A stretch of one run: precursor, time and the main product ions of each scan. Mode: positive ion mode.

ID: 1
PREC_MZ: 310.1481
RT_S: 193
#m/z, abundance
82.067, 12
94.068, 13
108.056, 13
114.107, 13
121.075, 22
127.035, 23
128.017, 14
133.074, 17
136.069, 22
137.071, 14
145.034, 20
147.089, 16
153.064, 16
163.038, 20
163.087, 17
163.122, 100
164.069, 14
164.093, 14
166.086, 13
167.083, 14
177.099, 15
177.132, 13
179.083, 17
191.119, 17
205.096, 13
207.110, 29
209.094, 16
222.173, 18
246.122, 13
252.085, 36
253.109, 28
253.158, 15
264.132, 17
272.136, 21
295.118, 15
308.114, 13

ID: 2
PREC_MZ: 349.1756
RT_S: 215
#m/z, abundance
135.092, 30
138.055, 16
144.079, 20
145.077, 34
149.106, 25
163.051, 46
163.087, 21
165.104, 16
173.070, 19
187.086, 39
199.085, 17
201.102, 36
203.080, 18
204.097, 25
213.129, 17
219.106, 21
223.141, 37
235.110, 21
237.162, 17
238.106, 16
245.127, 36
246.117, 20
260.140, 17
261.126, 25
263.138, 21
265.116, 16
273.131, 17
275.108, 24
288.135, 22
293.109, 17
303.148, 24
331.136, 22
331.176, 30
332.163, 23
347.163, 37
349.180, 100

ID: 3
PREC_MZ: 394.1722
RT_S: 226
#m/z, abundance
127.038, 34
146.059, 36
147.045, 33
148.075, 33
149.075, 27
166.085, 28
167.080, 32
174.060, 30
175.086, 31
178.087, 31
179.118, 43
189.100, 28
191.080, 40
203.079, 31
215.121, 37
218.090, 34
218.118, 30
243.111, 29
245.128, 59
248.144, 31
249.123, 43
261.121, 29
264.133, 28
269.115, 31
279.124, 29
285.127, 27
288.138, 65
289.122, 80
290.154, 28
304.156, 29
313.151, 31
329.136, 28
376.193, 46
377.157, 30
392.197, 38
394.173, 100

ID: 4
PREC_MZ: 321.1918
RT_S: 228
#m/z, abundance
107.055, 33
110.060, 33
111.042, 30
121.074, 35
135.091, 41
147.092, 70
149.110, 32
158.075, 32
161.106, 43
165.104, 34
175.084, 53
175.123, 100
177.102, 36
179.085, 34
191.119, 31
193.092, 30
194.079, 43
199.117, 30
200.070, 57
201.076, 30
203.117, 28
210.120, 28
216.099, 36
229.133, 32
230.137, 27
231.143, 46
234.102, 28
244.106, 36
247.109, 29
258.128, 31
258.160, 44
261.165, 34
264.135, 91
304.166, 91
319.129, 34
319.170, 65

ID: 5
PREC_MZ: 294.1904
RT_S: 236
#m/z, abundance
122.086, 29
123.043, 43
134.065, 29
135.090, 29
136.095, 30
137.057, 28
145.075, 51
146.084, 31
147.091, 70
148.080, 34
161.106, 52
162.118, 28
163.084, 42
163.120, 38
166.084, 39
173.106, 34
175.087, 32
175.121, 100
176.105, 33
179.083, 30
187.122, 64
188.108, 29
188.124, 31
189.102, 43
189.137, 89
204.088, 28
205.168, 39
206.115, 46
217.133, 89
222.111, 32
235.144, 94
239.139, 39
276.134, 34
277.152, 37
292.158, 34
294.188, 53

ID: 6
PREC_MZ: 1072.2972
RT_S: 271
#m/z, abundance
104.069, 9
111.043, 17
147.044, 100
148.044, 16
148.117, 9
164.104, 12
167.034, 42
168.035, 10
185.046, 9
188.104, 10
189.051, 10
209.041, 14
257.084, 9
258.040, 11
272.089, 12
275.091, 45
284.082, 10
292.099, 10
293.102, 53
294.113, 22
303.047, 18
317.066, 41
318.065, 15
335.073, 18
357.091, 10
435.110, 13
459.133, 26
460.131, 31
461.255, 11
467.722, 10
479.117, 23
596.239, 17
620.204, 9
734.273, 10
832.872, 11
1070.387, 10

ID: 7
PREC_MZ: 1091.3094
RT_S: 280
#m/z, abundance
91.038, 5
98.061, 5
147.042, 28
177.053, 5
231.140, 5
249.125, 4
272.136, 5
293.103, 20
294.109, 6
303.045, 6
305.107, 5
317.065, 100
317.119, 4
318.071, 10
323.116, 4
335.087, 5
343.077, 6
415.083, 8
435.118, 4
439.161, 4
458.124, 4
461.108, 5
479.123, 30
480.129, 12
620.967, 5
641.160, 4
765.264, 5
771.223, 28
772.216, 11
773.250, 6
797.231, 5
933.268, 37
934.280, 9
935.255, 5
1011.295, 5
1025.353, 4

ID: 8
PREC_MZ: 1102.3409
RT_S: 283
#m/z, abundance
119.048, 9
147.045, 94
148.047, 8
231.102, 10
249.097, 8
293.102, 100
295.106, 8
303.047, 9
317.066, 47
318.066, 8
319.125, 12
323.110, 8
329.066, 10
409.093, 9
438.116, 14
450.132, 11
468.128, 41
469.144, 15
479.116, 13
486.136, 23
487.169, 12
630.181, 75
631.185, 28
632.194, 11
648.194, 25
649.193, 17
771.214, 12
772.219, 9
810.245, 33
811.250, 20
812.265, 8
922.281, 19
923.279, 10
933.270, 13
1099.391, 8
1102.344, 95

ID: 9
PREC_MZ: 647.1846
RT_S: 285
#m/z, abundance
111.042, 7
119.050, 5
129.053, 4
147.043, 100
148.047, 12
165.057, 3
169.049, 5
173.061, 5
185.097, 3
187.078, 4
195.111, 5
211.107, 4
213.091, 7
274.127, 3
293.101, 36
294.107, 7
317.067, 6
318.074, 4
357.163, 4
645.259, 4

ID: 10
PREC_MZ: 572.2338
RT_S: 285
#m/z, abundance
119.051, 14
147.043, 100
148.046, 20
152.068, 17
163.045, 14
166.086, 12
167.037, 23
174.097, 14
177.055, 17
180.102, 13
187.122, 14
194.094, 12
198.123, 14
208.102, 14
234.111, 18
244.115, 14
251.138, 13
257.094, 14
262.126, 13
272.165, 17
273.045, 12
276.057, 12
278.126, 12
280.137, 13
293.099, 31
294.107, 14
317.066, 64
330.150, 14
429.144, 16
461.205, 12
470.190, 12
493.190, 12
553.245, 12
555.239, 12
569.200, 12
570.247, 17

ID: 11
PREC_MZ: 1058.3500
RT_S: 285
#m/z, abundance
86.058, 10
111.040, 10
144.085, 9
147.044, 51
148.047, 10
152.122, 11
163.039, 11
259.106, 10
275.088, 12
293.102, 100
309.091, 10
316.122, 10
317.065, 47
318.071, 15
426.118, 12
441.133, 11
442.148, 61
443.105, 11
443.149, 20
444.132, 19
479.114, 20
514.753, 9
536.174, 10
549.269, 9
586.200, 13
587.198, 10
604.201, 49
605.202, 15
606.212, 10
741.093, 10
766.263, 14
771.215, 13
933.275, 25
933.421, 10
934.288, 13
1058.344, 43

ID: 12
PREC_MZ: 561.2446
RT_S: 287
#m/z, abundance
85.032, 9
114.105, 11
119.078, 10
147.043, 71
148.049, 13
164.070, 9
167.146, 8
180.108, 8
189.098, 8
202.086, 11
205.105, 16
239.205, 8
249.134, 12
250.129, 12
267.110, 9
269.149, 35
270.143, 8
271.132, 10
289.135, 8
297.152, 8
306.151, 9
309.142, 9
312.176, 9
317.066, 26
339.173, 8
343.141, 8
370.092, 9
397.196, 13
415.206, 14
415.254, 15
423.217, 9
461.183, 9
476.215, 9
545.227, 9
559.239, 25
561.242, 100

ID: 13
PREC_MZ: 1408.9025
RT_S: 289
#m/z, abundance
317.066, 100
318.069, 23
319.069, 5
479.118, 35
480.122, 9
771.211, 39
772.218, 14
773.222, 5
933.265, 62
934.266, 31
935.271, 11
936.278, 4

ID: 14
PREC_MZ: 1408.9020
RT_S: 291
#m/z, abundance
293.104, 3
317.066, 100
318.069, 18
319.070, 4
479.117, 31
480.123, 8
771.211, 36
772.214, 14
773.219, 5
933.267, 61
934.269, 31
935.272, 10
936.273, 4

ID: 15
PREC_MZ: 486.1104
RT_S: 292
#m/z, abundance
95.050, 11
96.042, 10
98.974, 13
106.067, 10
107.058, 12
125.026, 10
147.043, 100
165.056, 11
167.034, 28
177.049, 24
177.104, 13
177.138, 14
178.085, 16
180.103, 18
188.133, 10
195.110, 11
197.127, 14
209.041, 21
213.088, 12
270.141, 10
272.104, 10
293.103, 17
299.138, 14
306.234, 11
312.157, 11
317.067, 61
317.139, 12
318.067, 18
321.068, 11
343.164, 20
357.043, 17
357.144, 11
363.147, 11
415.157, 11
440.685, 10
470.271, 13

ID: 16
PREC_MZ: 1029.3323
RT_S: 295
#m/z, abundance
107.050, 7
119.058, 4
147.043, 50
148.047, 9
156.084, 5
165.058, 5
169.048, 7
231.100, 4
245.092, 100
246.096, 15
248.099, 4
255.078, 6
257.079, 5
293.102, 61
294.108, 11
295.113, 6
317.063, 31
318.065, 15
334.096, 5
384.139, 6
395.122, 23
396.122, 11
413.131, 41
414.135, 7
455.151, 5
480.122, 5
539.161, 4
557.174, 12
558.174, 4
574.150, 4
575.187, 12
578.225, 4
703.174, 4
771.215, 6
772.219, 5
933.260, 8

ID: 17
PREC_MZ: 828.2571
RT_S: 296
#m/z, abundance
111.042, 6
147.044, 100
148.048, 6
165.055, 3
169.054, 8
173.059, 6
187.075, 4
195.028, 18
196.032, 4
213.091, 5
231.101, 6
257.079, 8
275.089, 7
293.102, 84
294.104, 15
317.062, 7
318.070, 5
344.062, 4
357.081, 8
455.155, 5
670.148, 3
826.375, 4

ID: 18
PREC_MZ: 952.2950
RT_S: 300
#m/z, abundance
111.045, 7
119.048, 6
147.044, 91
148.048, 12
165.055, 7
167.033, 10
169.050, 6
187.075, 9
193.048, 8
209.043, 54
210.050, 7
213.090, 9
257.081, 7
293.102, 100
294.107, 24
301.070, 13
302.073, 10
317.065, 52
318.066, 13
319.077, 11
331.080, 77
332.083, 52
333.084, 24
334.083, 7
335.077, 26
336.078, 9
479.115, 17
493.133, 13
494.136, 11
495.135, 7
786.229, 11
787.235, 10
933.282, 6
948.287, 10
949.282, 14
950.284, 11

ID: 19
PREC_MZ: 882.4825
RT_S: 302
#m/z, abundance
111.048, 1
147.045, 6
159.079, 1
166.127, 1
177.055, 2
178.056, 1
187.072, 1
228.163, 1
256.103, 1
260.147, 1
293.099, 3
295.108, 1
308.172, 1
317.064, 3
319.155, 1
333.061, 1
342.058, 1
352.153, 1
442.030, 1
536.203, 1
547.039, 1
556.131, 1
584.231, 1
589.234, 1
718.271, 1
771.217, 2
810.897, 1
843.273, 1
866.477, 2
867.019, 1
868.507, 2
879.324, 1
880.342, 1
880.468, 1
880.824, 1
882.482, 100

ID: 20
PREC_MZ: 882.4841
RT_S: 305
#m/z, abundance
107.060, 7
112.116, 6
147.045, 17
163.038, 6
185.095, 5
225.122, 7
275.093, 5
293.104, 16
294.105, 6
301.159, 7
315.044, 6
317.065, 22
323.108, 5
331.082, 5
331.137, 5
332.143, 5
413.304, 5
429.175, 5
494.246, 5
514.255, 5
514.599, 8
537.242, 7
602.204, 6
617.310, 5
629.663, 5
631.220, 5
666.242, 6
678.177, 6
705.322, 5
825.303, 5
866.493, 6
867.486, 5
880.315, 5
880.473, 7
880.489, 7
882.479, 100

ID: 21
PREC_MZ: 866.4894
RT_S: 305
#m/z, abundance
147.045, 1
258.103, 1
317.064, 1
866.488, 100

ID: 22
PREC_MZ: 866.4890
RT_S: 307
#m/z, abundance
91.053, 3
105.074, 2
112.089, 2
117.064, 2
147.042, 7
148.041, 2
167.034, 4
171.134, 2
193.045, 2
213.087, 2
271.159, 2
285.152, 2
288.172, 2
293.099, 5
293.219, 2
294.120, 2
298.095, 2
308.151, 2
311.999, 2
317.068, 5
319.107, 2
319.240, 2
347.037, 2
397.162, 2
419.719, 2
498.165, 2
520.212, 2
540.737, 2
578.206, 2
583.198, 2
624.290, 2
638.746, 2
863.322, 3
864.444, 3
864.493, 2
866.488, 100

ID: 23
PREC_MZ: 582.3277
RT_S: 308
#m/z, abundance
84.083, 25
120.080, 32
129.102, 90
130.047, 33
147.042, 100
147.077, 21
163.043, 20
169.051, 27
177.057, 27
180.103, 23
181.096, 23
185.165, 41
200.137, 22
201.122, 24
201.144, 29
207.068, 21
207.113, 26
213.149, 21
226.113, 26
229.117, 28
229.187, 21
239.149, 30
240.135, 21
244.132, 25
298.135, 25
317.063, 59
323.132, 21
340.191, 22
341.148, 21
358.176, 39
372.168, 25
473.249, 22
517.219, 21
570.330, 52
580.251, 25
580.267, 24

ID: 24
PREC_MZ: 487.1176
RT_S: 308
#m/z, abundance
98.079, 19
100.112, 16
109.103, 16
137.094, 15
147.043, 100
160.076, 19
163.048, 20
164.099, 18
167.035, 23
182.065, 16
191.160, 16
193.111, 19
194.057, 19
201.119, 15
225.123, 17
226.078, 15
236.195, 16
253.127, 15
261.113, 18
274.104, 16
280.191, 15
293.106, 24
306.144, 16
317.068, 20
321.062, 17
349.156, 15
357.188, 16
360.236, 15
384.213, 18
400.159, 15
409.203, 16
431.240, 18
440.213, 20
473.078, 15
484.262, 16
485.232, 26

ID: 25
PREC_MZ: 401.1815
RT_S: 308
#m/z, abundance
107.051, 13
112.086, 18
120.044, 12
130.095, 17
159.069, 22
160.076, 44
162.061, 11
172.078, 12
174.099, 13
184.102, 12
197.071, 22
211.083, 12
212.107, 16
214.121, 100
215.123, 19
224.102, 12
237.104, 20
239.121, 20
246.114, 21
256.141, 19
257.130, 41
258.115, 26
273.171, 53
274.170, 11
275.136, 12
282.148, 11
283.105, 21
283.145, 13
283.186, 12
284.105, 14
285.153, 14
298.146, 13
299.154, 14
300.134, 36
317.157, 22
401.181, 58

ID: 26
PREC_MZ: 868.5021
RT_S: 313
#m/z, abundance
86.097, 2
91.042, 2
114.112, 2
119.047, 2
120.078, 2
136.088, 2
147.045, 5
167.031, 3
171.089, 2
182.075, 2
209.055, 3
236.170, 2
245.140, 2
257.076, 2
271.121, 2
293.099, 3
306.130, 2
315.041, 2
315.066, 2
317.066, 3
322.135, 2
331.205, 2
398.653, 2
412.104, 2
505.255, 2
533.208, 2
592.212, 2
749.984, 2
772.239, 2
792.046, 3
811.345, 2
820.739, 2
865.243, 2
865.467, 2
866.488, 44
868.501, 100

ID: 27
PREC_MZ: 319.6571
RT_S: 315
#m/z, abundance
70.927, 4
91.054, 4
93.056, 4
95.048, 3
100.072, 6
105.035, 4
112.053, 4
112.074, 4
112.114, 5
114.097, 4
120.059, 4
123.044, 100
124.047, 21
135.070, 3
137.058, 14
138.065, 3
140.079, 3
145.069, 7
149.110, 4
165.054, 18
166.059, 5
167.076, 3
175.131, 3
190.104, 4
206.110, 3
221.129, 6
222.111, 60
223.121, 9
236.129, 9
244.113, 4
262.145, 4
274.127, 4
293.180, 5
301.192, 3
304.133, 4
310.207, 4

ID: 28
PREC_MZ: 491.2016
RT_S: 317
#m/z, abundance
111.046, 6
119.049, 7
136.076, 8
147.043, 100
148.046, 13
163.088, 13
164.068, 10
173.053, 4
181.097, 7
182.080, 7
187.076, 3
199.106, 25
200.116, 3
211.053, 3
213.091, 5
215.071, 3
257.082, 4
293.099, 11
294.104, 3
398.343, 8
473.209, 3
489.222, 3

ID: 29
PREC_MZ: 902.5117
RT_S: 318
#m/z, abundance
127.035, 8
136.079, 6
147.043, 13
199.187, 7
229.140, 5
237.091, 5
287.060, 11
293.101, 9
305.170, 5
307.108, 5
317.067, 13
318.064, 7
332.095, 6
360.036, 5
374.170, 6
393.103, 5
428.330, 5
445.169, 6
466.720, 5
479.112, 9
481.108, 6
481.222, 5
493.125, 5
547.783, 5
558.229, 6
569.565, 5
582.210, 5
591.105, 5
629.742, 5
639.294, 7
666.181, 5
748.260, 5
898.478, 6
899.483, 10
900.491, 30
902.507, 100

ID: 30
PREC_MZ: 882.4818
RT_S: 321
#m/z, abundance
97.063, 1
119.045, 1
124.052, 1
129.056, 1
142.056, 1
147.045, 2
148.051, 1
167.027, 1
167.105, 1
170.157, 1
177.051, 1
264.103, 1
276.122, 1
293.101, 1
317.069, 2
375.235, 1
394.300, 1
428.312, 1
474.203, 1
552.156, 1
566.721, 1
644.169, 1
728.356, 1
787.464, 1
866.467, 1
869.902, 1
878.435, 1
879.450, 2
880.247, 1
880.457, 4
880.928, 1
882.484, 100

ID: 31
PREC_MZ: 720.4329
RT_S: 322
#m/z, abundance
85.035, 12
102.057, 10
145.057, 17
147.044, 24
152.076, 10
154.019, 11
177.052, 14
187.084, 10
191.118, 13
204.143, 10
228.157, 10
267.172, 11
271.221, 11
293.101, 11
294.146, 11
317.067, 13
331.080, 12
341.176, 11
351.131, 13
357.110, 12
389.684, 12
405.174, 10
424.224, 11
426.895, 10
515.195, 10
544.205, 11
547.271, 11
565.312, 10
622.017, 12
622.170, 12
656.766, 11
700.298, 12
702.229, 12
703.691, 11
718.004, 11
720.424, 100

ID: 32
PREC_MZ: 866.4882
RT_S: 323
#m/z, abundance
147.043, 1
864.363, 1
864.466, 9
866.487, 100

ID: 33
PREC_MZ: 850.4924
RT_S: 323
#m/z, abundance
85.052, 2
98.055, 2
111.043, 2
147.044, 9
148.041, 1
175.107, 2
179.074, 2
200.072, 2
236.115, 1
263.196, 2
270.118, 2
284.031, 2
293.102, 2
302.156, 2
308.091, 1
317.060, 5
318.086, 1
319.081, 2
323.118, 2
331.092, 2
342.227, 1
349.085, 2
385.082, 2
494.247, 2
503.701, 1
529.760, 1
595.186, 2
595.706, 2
652.390, 2
667.263, 2
721.151, 2
754.243, 1
769.351, 2
772.209, 1
848.366, 2
850.492, 100

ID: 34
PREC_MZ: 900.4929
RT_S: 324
#m/z, abundance
109.028, 3
127.107, 3
145.105, 4
147.047, 9
148.049, 4
160.053, 3
166.078, 3
177.053, 9
181.121, 4
219.063, 4
266.130, 3
278.148, 3
293.103, 9
295.112, 5
300.044, 3
312.107, 4
317.064, 15
335.129, 4
343.151, 3
354.219, 3
397.316, 6
448.057, 3
489.148, 3
512.355, 4
523.755, 3
604.640, 4
605.197, 3
610.835, 3
771.231, 4
854.477, 8
855.486, 3
886.169, 4
886.944, 3
897.515, 5
898.506, 5
900.493, 100

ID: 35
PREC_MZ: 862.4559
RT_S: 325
#m/z, abundance
96.044, 3
127.035, 3
127.089, 6
133.052, 3
147.044, 10
163.066, 4
164.101, 3
185.094, 3
210.077, 3
255.044, 4
293.097, 3
314.187, 3
317.063, 6
340.105, 4
342.088, 3
408.105, 3
432.194, 3
448.137, 4
464.163, 3
482.299, 3
511.312, 4
532.226, 4
542.740, 4
583.304, 3
615.340, 3
636.110, 4
642.167, 4
645.256, 4
698.337, 3
736.751, 4
772.203, 4
804.382, 3
809.460, 3
809.827, 3
860.368, 4
862.456, 100

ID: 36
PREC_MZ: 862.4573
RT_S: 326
#m/z, abundance
86.061, 2
96.077, 2
120.074, 2
147.041, 3
148.058, 3
151.084, 2
173.111, 2
175.112, 2
177.052, 2
186.118, 2
194.086, 2
209.096, 3
213.100, 2
234.136, 2
239.121, 2
262.113, 2
269.096, 2
281.170, 2
293.100, 2
309.101, 2
317.069, 3
324.115, 2
331.039, 2
408.184, 2
459.109, 2
459.142, 2
505.242, 2
522.227, 2
555.254, 2
562.172, 2
603.270, 2
625.816, 2
655.660, 2
788.373, 2
857.263, 2
862.456, 100

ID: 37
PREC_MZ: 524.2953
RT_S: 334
#m/z, abundance
81.069, 3
85.029, 12
101.024, 4
127.038, 7
129.057, 8
145.048, 4
147.041, 4
147.064, 7
163.066, 4
199.069, 4
239.100, 3
335.096, 3
396.320, 3
397.323, 4
398.341, 100
399.342, 21
400.153, 3
400.350, 6

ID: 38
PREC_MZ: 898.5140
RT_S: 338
#m/z, abundance
120.080, 1
127.034, 2
130.049, 1
147.042, 2
147.066, 1
159.084, 2
242.083, 3
244.101, 2
253.192, 3
259.131, 1
293.095, 2
296.182, 1
301.227, 1
317.061, 4
318.067, 2
322.142, 1
349.159, 1
383.106, 1
397.313, 2
406.156, 2
411.288, 2
491.165, 1
509.335, 1
577.370, 2
587.157, 1
669.603, 1
692.318, 2
730.805, 1
733.862, 1
739.422, 3
813.328, 2
881.328, 1
895.389, 2
896.344, 1
896.505, 2
898.514, 100

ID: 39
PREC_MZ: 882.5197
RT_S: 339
#m/z, abundance
293.097, 1
882.520, 100

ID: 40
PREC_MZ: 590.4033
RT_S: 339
#m/z, abundance
84.044, 5
106.980, 6
107.054, 5
107.084, 7
127.036, 5
147.042, 13
148.056, 5
196.871, 5
197.091, 7
200.070, 6
205.110, 5
210.072, 4
227.185, 5
267.088, 4
272.044, 5
282.085, 6
290.062, 5
292.151, 5
299.191, 11
309.175, 6
334.129, 5
343.185, 5
375.181, 5
383.675, 5
397.178, 5
398.339, 7
452.230, 4
461.196, 5
473.108, 5
483.193, 5
518.305, 5
540.256, 5
550.127, 5
571.237, 5
588.261, 8
590.405, 100

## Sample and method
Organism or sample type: Solanum tuberosum
MS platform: maXis Impact
Preparation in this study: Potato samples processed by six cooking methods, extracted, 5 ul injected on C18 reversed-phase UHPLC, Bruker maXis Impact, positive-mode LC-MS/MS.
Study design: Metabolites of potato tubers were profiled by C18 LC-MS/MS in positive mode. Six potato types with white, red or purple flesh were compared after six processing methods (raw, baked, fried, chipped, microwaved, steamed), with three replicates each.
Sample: treatment: Chips; method: C18 reversed-phase, positive polarity, maXis Impact; strain: Purple Majesty; flesh color: Purple; material: potato tuber
Project: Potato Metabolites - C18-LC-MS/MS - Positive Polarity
